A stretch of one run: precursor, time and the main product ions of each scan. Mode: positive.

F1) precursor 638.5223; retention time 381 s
strong (>30%): 311.2957 638.5212
medium (5-30%): 89.0616 312.2998 593.4669

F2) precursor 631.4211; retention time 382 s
strong (>30%): 631.4186
medium (5-30%): 629.4246
weak (<5%): 79.0566 81.0705 131.0707 161.1345 173.1507 182.0815 200.1653 233.1756 382.2131 550.3655 568.4109 569.4295

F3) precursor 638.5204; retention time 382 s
strong (>30%): 311.2949 312.3000 638.5217
medium (5-30%): 89.0614 593.4663
weak (<5%): 177.1102

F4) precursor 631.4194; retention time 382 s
strong (>30%): 629.4212 631.4192
weak (<5%): 311.2951 571.4193

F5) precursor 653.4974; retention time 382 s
strong (>30%): 311.2948
medium (5-30%): 312.2989 593.4603
weak (<5%): 89.0593

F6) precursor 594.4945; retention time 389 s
strong (>30%): 311.2955 594.4960
medium (5-30%): 312.2978 549.4377 591.3874 592.3986

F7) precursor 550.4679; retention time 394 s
strong (>30%): 311.2938 550.4655
medium (5-30%): 312.2984 505.4113 529.5000 530.4988
weak (<5%): 142.0280 239.1486

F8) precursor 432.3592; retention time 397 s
strong (>30%): 151.0772 414.3487
medium (5-30%): 123.0817 150.0674 152.0824 177.0924 191.1084 205.1275 415.3517
weak (<5%): 98.9851 135.0796 164.0802 311.2958

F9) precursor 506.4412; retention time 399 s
strong (>30%): 311.2953
medium (5-30%): 283.2648 312.2962 506.4445

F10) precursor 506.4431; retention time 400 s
strong (>30%): 311.2941
medium (5-30%): 133.0884 195.1251 283.2628 312.2971 461.3832 506.4448
weak (<5%): 95.0863 101.0587 149.1381 161.1323 222.9393 313.3059 503.4329

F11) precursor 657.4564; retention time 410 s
strong (>30%): 657.4541
medium (5-30%): 311.3015
weak (<5%): 119.0873 133.1050 145.1018 147.1153 151.1134 162.9319 164.0714 195.1189 198.1219 220.1391 237.2150 238.1461 266.2535 269.2984 279.1995 297.0493 312.2911 315.3201 355.2658 357.2848 368.2050 370.2632 374.1956 470.3225 475.3607 638.6317

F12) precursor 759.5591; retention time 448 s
strong (>30%): 759.5591
weak (<5%): 98.9855 117.0912 133.0829 175.1316 184.0695 367.3593 368.3577 369.3616 739.5805 755.6132 756.6012 757.5392

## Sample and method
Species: Homo sapiens
Instrument: maXis
Study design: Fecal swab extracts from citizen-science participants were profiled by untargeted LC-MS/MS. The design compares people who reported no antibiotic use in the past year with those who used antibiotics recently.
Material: feces (swab extract)
Extract: 90% ethanol
Method: RP C18 LC-MS/MS positive, maXis qTOF
Dataset: AMG 500 antibiotics 09222016
Accession: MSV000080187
